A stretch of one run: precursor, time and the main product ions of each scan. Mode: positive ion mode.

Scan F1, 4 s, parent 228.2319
**Vs 60-100%** 228.2321
**W 0-5%** 116.1067	124.1504	133.8345	180.0104

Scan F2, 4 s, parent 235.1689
**Vs 60-100%** 235.1691
**S 25-60%** 179.1058
**M 5-25%** 180.1100
**W 0-5%** 119.0855	137.8264

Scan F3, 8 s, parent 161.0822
**Vs 60-100%** 120.0557	161.0825
**S 25-60%** 93.0448
**M 5-25%** 79.0293	92.0495	95.0604	96.0444	108.0559	111.0552	119.0605	121.0642	134.0711
**W 0-5%** 94.0405	107.0604

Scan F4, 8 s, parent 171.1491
**Vs 60-100%** 89.0710	171.1491
**M 5-25%** 83.0855
**W 0-5%** 90.0741

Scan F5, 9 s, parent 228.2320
**Vs 60-100%** 228.2322
**W 0-5%** 176.0300	176.0462

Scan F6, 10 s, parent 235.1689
**Vs 60-100%** 235.1691
**S 25-60%** 179.1069
**W 0-5%** 79.9562	184.1883

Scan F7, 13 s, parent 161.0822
**Vs 60-100%** 120.0556	161.0824
**S 25-60%** 93.0448	121.0640
**M 5-25%** 79.0293	92.0495	95.0603	96.0444	108.0558	111.0553	119.0604	134.0713
**W 0-5%** 107.0604	136.0505

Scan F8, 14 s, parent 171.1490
**Vs 60-100%** 89.0710	171.1492
**M 5-25%** 83.0857
**W 0-5%** 90.0742

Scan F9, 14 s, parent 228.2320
**Vs 60-100%** 228.2325
**W 0-5%** 83.0854	148.1371	161.1084

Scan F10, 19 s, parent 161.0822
**Vs 60-100%** 120.0556	161.0825
**S 25-60%** 93.0447
**M 5-25%** 79.0291	92.0494	95.0605	96.0444	108.0558	111.0553	119.0604	121.0642	134.0711
**W 0-5%** 110.0601	136.0506

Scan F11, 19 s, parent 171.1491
**Vs 60-100%** 89.0710	171.1493
**M 5-25%** 83.0856
**W 0-5%** 90.0742

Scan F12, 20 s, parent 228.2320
**Vs 60-100%** 228.2322
**W 0-5%** 84.8641	91.1188	107.9972

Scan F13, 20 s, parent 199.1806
**Vs 60-100%** 100.0756	199.1804
**M 5-25%** 75.1003	83.0856	84.9041

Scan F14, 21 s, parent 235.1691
**Vs 60-100%** 235.1693
**S 25-60%** 179.1063
**W 0-5%** 122.7957	190.6485

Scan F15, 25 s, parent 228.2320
**Vs 60-100%** 228.2321
**W 0-5%** 75.6765	84.7692	89.8877	91.3307	100.8052

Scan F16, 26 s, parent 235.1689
**Vs 60-100%** 235.1692
**M 5-25%** 179.1060
**W 0-5%** 99.7885	190.1294

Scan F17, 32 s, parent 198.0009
**Vs 60-100%** 174.9850
**S 25-60%** 125.0025	158.0029	198.0008
**M 5-25%** 97.0076	100.0757	106.9920	156.9751	175.9841	176.0132
**W 0-5%** 126.9553	144.9663	179.9904

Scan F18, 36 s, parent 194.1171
**Vs 60-100%** 109.9586	194.1174
**S 25-60%** 135.0439
**M 5-25%** 108.9610	130.0166	136.0474	153.9484	171.9591
**W 0-5%** 80.9480	107.0491	107.9600	152.9507	170.9611

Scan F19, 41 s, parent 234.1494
**Vs 60-100%** 234.1490
**S 25-60%** 203.1178
**M 5-25%** 216.1024	217.0978	217.1335
**W 0-5%** 175.0883	175.1221	188.1073	190.0852	190.1220	191.1181	191.1532	203.0815	216.1385

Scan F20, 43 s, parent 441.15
**Vs 60-100%** 361.0907	361.1302	389.1299	407.0889	407.1453	424.1229	425.0991
**S 25-60%** 315.1227	343.1187	379.0991	389.0782	406.1122	423.1411	441.1436

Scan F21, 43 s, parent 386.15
**Vs 60-100%** 305.1017	333.0966	351.1082	369.1236
**S 25-60%** 215.1071	217.0861	243.1009	259.0966	287.0908	305.0647	323.0777	323.1087	351.0708	352.1064

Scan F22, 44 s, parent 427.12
**Vs 60-100%** 347.1134	375.1078	393.1214
**S 25-60%** 283.0960	301.1068	329.1019	347.0753	364.1009	365.1252	392.0940	393.0798	410.1090	411.1365	427.1217

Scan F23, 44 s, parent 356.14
**Vs 60-100%** 321.0993	339.1126	340.1032
**S 25-60%** 229.0864	275.0917	293.1042	294.0968	303.0863	311.1192	320.1127	322.0936	338.0873	338.1199	356.1350

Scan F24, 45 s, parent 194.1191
**Vs 60-100%** 194.1186
**S 25-60%** 137.0388
**M 5-25%** 89.0597	96.9952	97.0076	109.9587	118.8805	120.8782	133.0172	135.0439	151.0278	166.0377	176.1093
**W 0-5%** 127.0387

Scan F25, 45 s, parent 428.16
**Vs 60-100%** 347.1134	375.1078	393.1212
**S 25-60%** 301.1060	329.1009	347.0760	348.1110	357.0956	365.1259	366.1243	393.0796	394.1201	411.0899	411.1372

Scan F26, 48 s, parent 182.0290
**Vs 60-100%** 113.9637	159.0132
**S 25-60%** 131.9742
**M 5-25%** 90.9477	116.9661	130.9819	141.9586	144.9975	156.9975	159.9692	160.0137
**W 0-5%** 80.9454	88.9526	175.0079

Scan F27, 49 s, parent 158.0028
**Vs 60-100%** 125.0025
**S 25-60%** 84.9598	97.0076	106.9919
**M 5-25%** 78.9971	102.9701	128.9506	130.9819	146.9612
**W 0-5%** 90.9476	111.9684	113.9636	116.9661	144.9975

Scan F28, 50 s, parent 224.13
**Vs 60-100%** 184.9694
**S 25-60%** 224.1279
**M 5-25%** 93.0700	137.0390	149.9977	155.9747	161.9973	165.0336	165.0544	174.9846	177.9566	200.9719
**W 0-5%** 97.0284	125.9608

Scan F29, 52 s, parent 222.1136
**Vs 60-100%** 137.0388	222.1125
**S 25-60%** 119.0491	178.1226
**M 5-25%** 91.0543	97.0076	135.0440	149.0231	163.0386	177.0695
**W 0-5%** 119.0284	138.0548	179.1266	195.0807

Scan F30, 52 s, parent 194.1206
**Vs 60-100%** 194.1204
**S 25-60%** 137.0388
**M 5-25%** 96.9952	176.1101
**W 0-5%** 78.9846	89.0598	90.9476	97.0076	119.0283	127.0393	130.9807	166.0373	175.9766	176.9848

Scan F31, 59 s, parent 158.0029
**Vs 60-100%** 125.0025
**S 25-60%** 97.0076	106.9919
**M 5-25%** 78.9972	128.9506	135.9453	146.9613	153.9558
**W 0-5%** 88.9684	90.9477	107.9503	125.9609

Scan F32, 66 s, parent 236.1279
**Vs 60-100%** 236.1279
**S 25-60%** 146.0601
**M 5-25%** 213.9228	218.1172	219.0783	219.1130
**W 0-5%** 164.0705	176.1068	183.9115	190.0861	191.0817	192.1016	201.9219	203.9379

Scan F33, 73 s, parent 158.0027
**Vs 60-100%** 125.0025
**S 25-60%** 97.0076	106.9919	128.9507
**M 5-25%** 78.9972	88.9685	90.9477	125.9609	135.9453	146.9613	153.9559
**W 0-5%** 107.9504	114.9715	148.0185

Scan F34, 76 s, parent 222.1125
**Vs 60-100%** 222.1127
**M 5-25%** 85.0284	87.0442	91.0542	119.0492	135.0442	149.0239	163.0390	163.0745	176.9809	178.1224	199.9968	204.1018	205.0975

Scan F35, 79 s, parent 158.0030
**Vs 60-100%** 125.0025
**S 25-60%** 97.0076	106.9919	128.9507
**M 5-25%** 78.9972	88.9685	90.9477	125.9610	135.9453	146.9613	153.9559
**W 0-5%** 107.9504	114.9714	148.0185

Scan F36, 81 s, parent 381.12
**Vs 60-100%** 363.1154	364.1018	381.1232
**S 25-60%** 317.1056	318.0992	335.1221	336.1075	345.1016	346.0959	364.1458	365.1358
**M 5-25%** 201.0908	337.1407	365.0938

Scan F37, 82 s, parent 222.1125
**Vs 60-100%** 222.1124
**M 5-25%** 87.0442	91.0539	119.0491	135.0439	149.0238	163.0390	176.9805	178.0859	178.1223	199.9965	204.1024	205.0970	205.1334

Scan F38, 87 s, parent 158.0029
**Vs 60-100%** 125.0025
**S 25-60%** 97.0076	106.9920	128.9507
**M 5-25%** 78.9972	90.9477	125.9609	135.9453	146.9613	153.9559
**W 0-5%** 88.9685	107.9504	114.9716	158.0028

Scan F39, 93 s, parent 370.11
**Vs 60-100%** 353.0899	353.1355
**S 25-60%** 261.0764	289.1081	306.0982	307.0854	307.1236	317.1021	325.0977	335.0796	335.1200	352.1054	354.1199	370.1142

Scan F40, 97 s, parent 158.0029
**Vs 60-100%** 125.0025
**S 25-60%** 97.0076	106.9920	128.9507
**M 5-25%** 78.9972	88.9685	90.9477	125.9610	135.9453	146.9613	153.9559
**W 0-5%** 107.9505	114.9713

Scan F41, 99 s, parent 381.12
**Vs 60-100%** 363.1158	364.1015	381.1222
**S 25-60%** 318.0970	336.1095	337.1384	345.1049	364.1444	365.1328
**M 5-25%** 185.0958	213.0901	317.1096	319.1258	335.1205

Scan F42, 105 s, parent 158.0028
**Vs 60-100%** 125.0025
**S 25-60%** 97.0076	106.9920	128.9507
**M 5-25%** 78.9972	90.9477	125.9610	135.9454	146.9613	153.9560
**W 0-5%** 88.9684	107.9504	114.9714	148.0184

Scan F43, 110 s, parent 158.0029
**Vs 60-100%** 125.0025
**S 25-60%** 97.0076	106.9919	128.9507
**M 5-25%** 78.9972	90.9477	125.9609	135.9453	146.9612	153.9558
**W 0-5%** 88.9685	107.9505	114.9715	148.0186

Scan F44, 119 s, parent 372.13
**Vs 60-100%** 291.0863	309.0976	337.0887	355.0997
**S 25-60%** 217.0859	245.0805	273.0749	273.1120	301.1061	319.0849	319.1111	336.1074	337.1282	338.0903

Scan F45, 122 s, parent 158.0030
**Vs 60-100%** 125.0025
**S 25-60%** 97.0076	106.9919
**M 5-25%** 78.9972	90.9477	125.9609	128.9507	135.9453	146.9613	153.9558
**W 0-5%** 88.9685	107.9504	114.9715	158.0028

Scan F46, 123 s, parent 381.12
**Vs 60-100%** 363.1177	364.0995	381.1227
**S 25-60%** 317.1072	318.0986	319.1277	336.1109	346.0897	364.1478	365.1318
**M 5-25%** 300.0872	335.1180	345.1036	346.1313

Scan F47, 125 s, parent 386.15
**Vs 60-100%** 305.1017	333.0967	351.1088	369.1220
**S 25-60%** 187.0752	245.0806	259.0963	287.0907	306.0989	323.0762	323.1158	333.1332	351.0693	352.1069

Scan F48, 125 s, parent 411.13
**Vs 60-100%** 376.1053	393.1256	394.1108	411.1295
**S 25-60%** 285.1123	330.1005	331.1194	348.1093	366.1214	375.1128	377.0823	377.1323	394.1560	395.1420

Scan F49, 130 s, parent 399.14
**Vs 60-100%** 319.1188	347.1130	364.1018	365.0827	365.1267	381.1251	382.1107	383.1399
**S 25-60%** 273.1123	301.1068	317.1037	319.0809	335.1139	336.1100

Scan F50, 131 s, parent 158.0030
**Vs 60-100%** 125.0025
**S 25-60%** 97.0077	106.9920
**M 5-25%** 78.9972	125.9609	128.9507	135.9453	146.9613	153.9559
**W 0-5%** 88.9685	90.9477	107.9504	114.9715	148.0186

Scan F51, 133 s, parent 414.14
**Vs 60-100%** 333.0973	351.1084	379.1018	397.1157
**S 25-60%** 215.1069	287.0912	315.0856	315.1223	361.0893	361.1313	380.1005	396.1332	398.1125	414.1356

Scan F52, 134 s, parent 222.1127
**Vs 60-100%** 222.1125
**M 5-25%** 91.0543	107.0855	119.0492	149.0230	163.0391	176.1064	176.9804	178.0860	178.1225	199.9968	204.1021	205.0975	205.1345

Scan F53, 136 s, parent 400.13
**Vs 60-100%** 301.1064	319.0812	319.1183	337.0918	347.1129	365.0820	365.1273	383.0910
**S 25-60%** 229.0856	273.1118	291.0858	329.1031	347.0800	366.1250

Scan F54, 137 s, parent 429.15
**Vs 60-100%** 331.1174	349.0919	377.1276	395.0919	395.1353
**S 25-60%** 285.1110	313.1063	331.0804	349.1266	359.1130	367.0993	377.0812	412.1223	413.0999

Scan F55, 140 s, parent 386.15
**Vs 60-100%** 305.1021	323.1136	333.0971	351.1085	369.1193
**S 25-60%** 201.0911	215.1057	217.0860	243.1018	259.0961	287.0911	287.1278	352.1033	370.1161

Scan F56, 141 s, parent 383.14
**Vs 60-100%** 365.1320	366.1187	383.1363
**S 25-60%** 301.1054	302.1017	320.1150	321.1010	331.1178	338.1249	347.1197	348.1109	349.0892	349.1325	367.1003

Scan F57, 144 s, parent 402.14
**Vs 60-100%** 321.0969	349.0921	367.0998
**S 25-60%** 215.1081	257.0809	275.0900	303.0858	303.1221	331.1180	339.1052	349.1283	367.1459	368.1020	385.1107

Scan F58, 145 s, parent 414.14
**Vs 60-100%** 333.0972	351.1089	361.0894	379.1003	397.1104
**S 25-60%** 205.0863	259.0957	287.0906	315.0860	315.1220	333.1338	361.1320	379.1418	396.1340

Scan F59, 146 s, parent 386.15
**Vs 60-100%** 305.1015	351.1078	369.1203
**S 25-60%** 159.0802	201.0910	215.1067	259.0951	277.1064	287.0913	323.1133	333.0960	333.1326	351.1445	352.1073

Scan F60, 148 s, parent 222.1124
**Vs 60-100%** 222.1126
**S 25-60%** 204.1018
**M 5-25%** 107.0856	116.0705	117.0544	119.0491	134.0177	163.0389	163.0752	176.1068	176.9810	178.1226	205.0985	205.1343

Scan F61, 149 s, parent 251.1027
**Vs 60-100%** 146.0600
**S 25-60%** 88.0393
**M 5-25%** 147.0634	251.1023
**W 0-5%** 206.0811	215.0818	234.1122

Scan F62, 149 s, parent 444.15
**Vs 60-100%** 345.0966	363.1078	409.1108
**S 25-60%** 165.0549	255.1014	263.0898	273.1114	283.0956	317.1021	373.0914	381.1199	391.0969	391.1399	410.1154

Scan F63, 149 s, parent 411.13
**Vs 60-100%** 347.1176	348.1108	376.1026	377.1254	393.1242	394.1085	411.1276
**S 25-60%** 285.1112	330.0999	331.1206	359.1123	375.1092	394.1632	395.1401

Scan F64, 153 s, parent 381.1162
**Vs 60-100%** 381.1208
**S 25-60%** 317.1054	318.0973	318.1363	319.1245	336.1092	345.0985	347.1149	363.1130	363.1577	364.0991	364.1447	365.1274
**M 5-25%** 346.1296

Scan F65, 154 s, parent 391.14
**Vs 60-100%** 149.0234
**M 5-25%** 150.0266	167.0339	224.0671	242.0774	339.1066	357.1185	374.1311
**W 0-5%** 109.0646	138.0547	321.0967	346.1355	356.1112	373.1373

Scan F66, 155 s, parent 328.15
**Vs 60-100%** 89.0598	133.0857	247.0952	283.1744	293.1027	310.1341	311.1182
**S 25-60%** 83.0492	265.1089	266.1035	268.1283	283.1317	292.1206	312.1047

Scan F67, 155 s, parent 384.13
**Vs 60-100%** 303.0865	321.0987	349.0900	349.1329	366.1195	367.1007	367.1532	384.1256
**S 25-60%** 213.0913	275.0896	285.1116	303.1218	320.1139	331.1181

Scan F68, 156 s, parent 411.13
**Vs 60-100%** 348.1095	376.0990	377.1261	393.1229	394.1085	411.1256
**S 25-60%** 329.1022	331.1183	347.1144	359.1131	375.1070	377.0859	394.1631	395.1400

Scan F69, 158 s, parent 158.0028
**Vs 60-100%** 125.0026
**S 25-60%** 97.0077	106.9920
**M 5-25%** 78.9973	125.9610	128.9508	135.9454	146.9613	153.9560
**W 0-5%** 88.9685	90.9477	107.9505	114.0915	148.0186

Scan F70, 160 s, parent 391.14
**Vs 60-100%** 149.0235
**M 5-25%** 150.0270	167.0338	293.1012	321.0968	339.1075	357.1183	373.1352	374.1275
**W 0-5%** 109.0649	233.0813	275.0916	328.1164	346.1350

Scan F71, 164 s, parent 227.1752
**Vs 60-100%** 100.1121
**S 25-60%** 209.1649	227.1754
**M 5-25%** 101.1154	163.9409	186.1487	210.0764	210.1115	210.1684
**W 0-5%** 83.0856	135.0801	163.0750	168.1377	182.0811

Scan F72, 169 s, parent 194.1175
**Vs 60-100%** 194.1177
**S 25-60%** 135.0440
**M 5-25%** 107.0491	136.0476	150.0913	176.1065	177.1016
**W 0-5%** 107.0858	135.0804	136.0758	149.0968	166.0495	177.0662	178.0859

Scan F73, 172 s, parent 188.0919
**Vs 60-100%** 142.0862
**S 25-60%** 146.0811
**M 5-25%** 96.0444	100.0393	100.0757	102.0914	114.0550	128.0704	142.0499	143.0899	170.0812	188.0916
**W 0-5%** 147.0846

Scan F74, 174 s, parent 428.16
**Vs 60-100%** 347.1134	365.1238	375.1059	393.1169	411.1302
**S 25-60%** 255.1004	257.1170	301.1067	319.1171	329.1017	329.1387	357.0964	375.1504	394.1173

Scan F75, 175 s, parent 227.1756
**Vs 60-100%** 100.1121
**S 25-60%** 209.1649	227.1755
**M 5-25%** 101.1153
**W 0-5%** 83.0856	210.1680

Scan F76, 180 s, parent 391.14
**Vs 60-100%** 149.0234
**M 5-25%** 150.0267	167.0340	311.1091	339.1074	357.1168	373.1335	374.1226	374.1707
**W 0-5%** 137.0599	159.0802	293.1016	328.1215	346.1346

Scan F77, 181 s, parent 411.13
**Vs 60-100%** 313.1070	331.1181	347.1129	348.1104	349.1309	359.1134	377.1256	393.1173	394.1158	395.1372	411.1283
**S 25-60%** 285.1104	375.1064	394.1613

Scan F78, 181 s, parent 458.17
**Vs 60-100%** 359.1121	377.1237	405.1184	423.1305
**S 25-60%** 257.1175	313.1059	331.1168	341.1024	387.1044	395.1371	406.1191	424.1314	441.1358	447.3483

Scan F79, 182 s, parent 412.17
**Vs 60-100%** 136.0619	162.0412	281.0985	331.1180	359.1134	377.1246	395.1393
**S 25-60%** 285.1115	303.0888	303.1232	313.1066	331.0808	349.1302	396.1330

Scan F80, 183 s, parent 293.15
**Vs 60-100%** 293.1496
**S 25-60%** 276.1233
**M 5-25%** 124.0757	204.1018	230.1178	248.1273	249.1248	258.1123	261.1236	275.1026	275.1385	276.0877
**W 0-5%** 136.0759	234.1133

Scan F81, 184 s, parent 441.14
**Vs 60-100%** 389.1251	407.1396
**S 25-60%** 269.1171	273.1124	297.1111	315.1218	343.1180	361.1292	377.1263	379.1419	406.1116	407.0946	424.1165	425.1530

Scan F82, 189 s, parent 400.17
**Vs 60-100%** 319.1176	347.1128	365.1239
**S 25-60%** 257.1176	273.1119	301.1063	319.0814	329.1023	337.0911	337.1290	347.1499	383.1369
**M 5-25%** 245.1168	366.1243

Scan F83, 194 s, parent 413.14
**Vs 60-100%** 315.1221	333.1330	361.1290	379.1019	379.1393
**S 25-60%** 243.1021	333.0960	343.1178	350.1246	351.1070	361.0913	396.1295	397.1040	397.1500

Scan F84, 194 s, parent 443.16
**Vs 60-100%** 345.1340	363.1046	381.1156	391.0931	391.1447	409.1038	409.1505
**S 25-60%** 317.1016	327.1225	345.0966	363.1471	373.1307	408.1328	427.1188

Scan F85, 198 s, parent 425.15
**Vs 60-100%** 343.1188	373.1289	391.1021	391.1449	407.1414	408.1246
**S 25-60%** 227.1074	299.1277	345.1350	361.1303	363.1486	389.1230	390.1193	409.1603

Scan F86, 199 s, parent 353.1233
**Vs 60-100%** 335.1184	336.1091	336.1457	353.1251
**S 25-60%** 201.0913	273.1136	289.1083	290.1036	307.1213	308.1133	309.1437	319.1193	335.1619	337.1303

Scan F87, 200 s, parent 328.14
**Vs 60-100%** 247.0964	265.1044	293.1027	311.1132
**S 25-60%** 161.0962	201.0907	203.1078	205.0862	219.1010	275.0940	275.1249	293.1389	310.1291	328.1428

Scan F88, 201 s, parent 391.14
**Vs 60-100%** 149.0235
**S 25-60%** 182.0498	391.1457
**M 5-25%** 150.0269	167.0345	246.0810	250.0747	264.0913	339.1075	345.1346	357.1181	373.1338	374.1260	374.1695

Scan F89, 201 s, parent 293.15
**Vs 60-100%** 293.1492
**S 25-60%** 275.1387	276.1231
**M 5-25%** 124.0757	154.0501	173.0961	204.1389	230.1175	247.1426	248.1275	249.1245	258.1129	275.1016	276.0874

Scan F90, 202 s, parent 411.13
**Vs 60-100%** 331.1185	377.1220	394.1587	395.1339
**S 25-60%** 285.1122	301.1074	303.1234	313.1062	349.1299	359.1100	376.1458	377.1697	393.1149	394.1152

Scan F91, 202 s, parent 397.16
**Vs 60-100%** 345.1343	362.1256	363.1078	363.1451	379.1447	380.1328	381.1139
**S 25-60%** 273.1120	299.1277	317.1033	317.1358	334.1318	335.1096	361.1306

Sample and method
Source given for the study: environmental samples
MS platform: Q Exactive
Preparation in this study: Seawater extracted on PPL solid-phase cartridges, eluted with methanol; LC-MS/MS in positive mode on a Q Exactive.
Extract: PPL solid-phase extraction
Method: positive mode
Material: seawater dissolved organic matter
Data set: Marine DOM Hawaii K-Bay Survey
Tags: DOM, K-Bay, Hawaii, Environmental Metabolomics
